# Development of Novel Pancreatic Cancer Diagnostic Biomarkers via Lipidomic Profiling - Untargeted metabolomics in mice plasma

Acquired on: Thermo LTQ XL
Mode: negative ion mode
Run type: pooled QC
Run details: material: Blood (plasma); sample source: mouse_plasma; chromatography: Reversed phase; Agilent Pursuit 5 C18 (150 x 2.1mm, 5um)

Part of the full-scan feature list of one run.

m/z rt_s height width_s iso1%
883.5 290 6.3e5 4 53
833.5 290 5.8e5 5 48
341.3 291 5.6e5 10 -
355.3 291 5.2e5 3 -
327.3 291 4.4e5 11 -
115.3 291 3.5e5 6 -
404.3 291 3.2e5 4 -
539.3 291 3.1e5 3 -
145.9 291 2.8e5 7 -
313.3 291 2.7e5 7 -
77.2 291 2.5e5 3 -
859.5 291 2.4e5 5 -
281.2 291 8.7e5 3 -
369.3 291 4.4e5 9 -
191.0 293 8.3e5 4 -
355.3 293 4.0e5 6 -
490.3 295 2.3e5 3 -
383.4 295 2.9e5 8 -
173.0 295 1.6e5 2 -
411.3 298 6.4e5 4 -
433.3 299 8.8e5 4 -
375.3 299 8.6e5 4 -
379.3 299 7.9e5 5 -
897.5 299 3.9e5 5 -
309.2 299 3.0e5 3 -
391.3 299 1.4e7 4 25
377.3 299 2.5e6 5 23
427.3 299 7.0e5 4 -
431.3 299 2.8e5 2 -
429.2 299 2.4e5 2 -
354.3 300 1.2e6 4 23
310.3 300 5.0e5 5 -
489.3 301 1.5e6 4 28
873.5 301 2.7e5 5 -
402.3 302 1.7e5 2 -
421.3 302 2.7e5 2 -
417.3 304 2.5e5 2 -
849.5 305 3.5e5 5 48
899.5 305 2.1e5 5 -
77.2 305 1.5e5 4 -
146.0 306 2.3e5 6 -
115.3 306 2.5e5 6 -
466.3 307 2.0e5 10 -
885.5 308 2.0e6 10 50
77.2 308 2.0e5 7 -
115.4 308 2.0e5 2 -
115.3 308 3.2e5 8 -
875.5 308 2.3e5 5 -
93.4 309 2.1e5 6 -
861.5 310 3.0e5 7 55
881.5 310 2.4e5 4 -
115.3 310 1.9e5 9 -
77.2 310 1.8e5 6 -
489.3 310 3.3e6 4 29
354.3 310 2.4e6 4 23
459.3 315 1.7e5 3 -
506.3 315 1.7e5 3 -
368.3 316 8.7e6 6 25
324.3 316 3.6e6 6 22
503.3 317 1.4e7 6 31
115.3 318 4.3e5 15 -
77.2 318 3.2e5 12 -
93.4 318 2.8e5 12 -
106.1 318 2.1e5 5 -
146.0 318 3.5e5 15 -
857.5 318 2.1e5 7 -
77.2 319 2.5e5 10 -
465.3 319 7.1e5 7 -
402.3 319 5.1e5 3 -
887.6 320 2.4e5 7 -
367.2 320 1.0e6 3 -
393.2 320 4.0e5 2 -
146.0 321 2.5e5 7 -
431.3 321 2.2e5 2 -
393.3 322 6.5e5 3 -
353.3 322 4.8e5 4 -
383.3 322 4.7e5 6 -
369.3 322 4.4e5 11 -
355.3 322 4.0e5 7 -
397.4 322 3.9e5 6 -
411.4 322 3.1e5 6 -
341.3 322 1.9e5 4 -
321.3 322 1.9e5 6 -
901.5 325 6.1e5 7 51
338.3 326 1.4e5 2 -
877.5 328 6.7e5 4 58
403.3 329 3.0e5 2 -
503.3 329 1.2e6 4 30
368.3 330 7.3e5 3 -
459.3 330 3.3e5 3 -
146.0 330 2.2e5 7 -
419.3 330 2.0e7 4 28
403.3 330 1.5e6 5 27
455.3 330 1.2e6 4 24
439.3 330 1.0e6 4 -
337.3 330 4.6e5 5 -
457.3 330 4.1e5 4 -
441.3 331 2.9e5 5 -
352.3 333 2.8e5 6 -
487.3 333 2.4e5 5 -
579.4 333 2.3e5 4 -
370.3 333 1.5e5 3 -
465.3 334 1.3e5 22 -
521.3 334 1.1e5 2 -
386.3 334 1.8e5 3 -
449.3 336 7.9e5 4 28
909.6 336 9.7e4 3 -
369.3 338 1.5e5 13 -
481.3 338 2.2e5 5 -
411.4 338 1.2e5 25 -
77.2 338 8.1e4 19 -
93.4 338 7.5e4 9 -
445.3 339 3.6e6 5 28
397.4 339 1.3e5 24 -
215.0 340 7.6e4 9 -
383.4 340 1.5e5 16 -
433.3 341 5.2e5 5 29
885.5 341 2.1e5 9 53
402.3 341 1.1e5 3 -
169.0 341 8.1e4 72 -
686.5 342 1.0e5 2 -
425.4 345 1.1e5 23 -
285.2 345 6.5e4 4 -
257.2 345 7.1e4 4 -
861.6 345 6.9e4 2 -
487.3 346 6.9e5 5 32
352.3 347 1.2e6 5 21
355.3 347 1.5e5 6 -
338.3 348 7.9e5 5 22
473.3 348 5.2e5 5 31
531.4 349 1.7e5 5 -
396.3 349 1.3e5 5 -
446.4 350 6.1e4 4 -
257.2 353 5.6e4 19 -
341.3 353 5.1e4 5 -
439.4 353 8.4e4 27 -
285.2 353 6.0e4 21 -
885.5 353 5.6e4 3 -
271.2 353 5.1e4 12 -
453.4 353 5.0e4 2 -
250.1 353 4.8e4 3 -
299.3 354 5.6e4 18 -
327.3 354 5.5e4 12 -
229.2 354 4.8e4 10 -
243.2 354 5.0e4 10 -
313.3 356 5.5e4 12 -
398.3 356 1.9e5 4 -
215.0 356 9.0e4 61 -
533.3 356 8.7e4 4 -
139.0 356 5.3e4 16 -
729.6 357 3.4e5 5 51
719.6 357 3.0e5 5 53
113.0 357 2.0e5 29 -
778.6 357 1.3e5 5 -
699.6 357 1.1e5 6 -
115.3 357 8.3e4 15 -
709.6 358 7.7e4 4 -
249.0 359 5.0e4 13 -
366.3 362 3.1e5 6 23
501.3 362 2.2e5 4 29
173.1 362 5.1e4 7 -
370.3 364 7.5e4 3 -
525.3 364 6.8e4 3 -
415.3 364 6.8e4 3 -
653.6 365 3.2e5 7 43
643.6 365 2.4e5 6 41
369.3 366 6.6e4 7 -
243.2 366 4.8e4 3 -
607.4 367 6.8e4 3 -
447.3 368 1.3e5 4 -
515.4 369 4.7e5 6 35
398.3 369 3.2e5 6 22
533.3 369 1.9e5 5 -
380.4 369 6.6e5 6 25
745.5 370 1.3e5 6 43
414.3 371 3.3e5 5 31
549.3 371 2.4e5 5 32
370.3 371 1.0e5 5 -
115.3 371 6.7e4 14 -
467.3 372 5.9e4 12 -
93.4 373 3.5e4 6 -
243.2 374 4.1e4 10 -
366.3 375 2.4e5 5 26
173.1 375 5.1e4 12 -
824.5 375 4.0e4 12 -
425.4 375 3.1e4 10 -
313.3 375 3.1e4 8 -
501.3 376 2.1e5 5 36
115.3 378 5.5e4 13 -
473.4 378 4.1e4 4 -
760.6 380 6.3e4 4 -
327.3 380 2.9e4 4 -
285.2 380 3.7e4 8 -
271.2 380 3.5e4 10 -
187.1 380 3.2e4 5 -
201.1 380 3.0e4 7 -
93.4 385 3.6e4 24 -
380.4 385 1.3e6 6 26
515.4 385 9.2e5 6 35
600.5 388 6.3e4 7 -
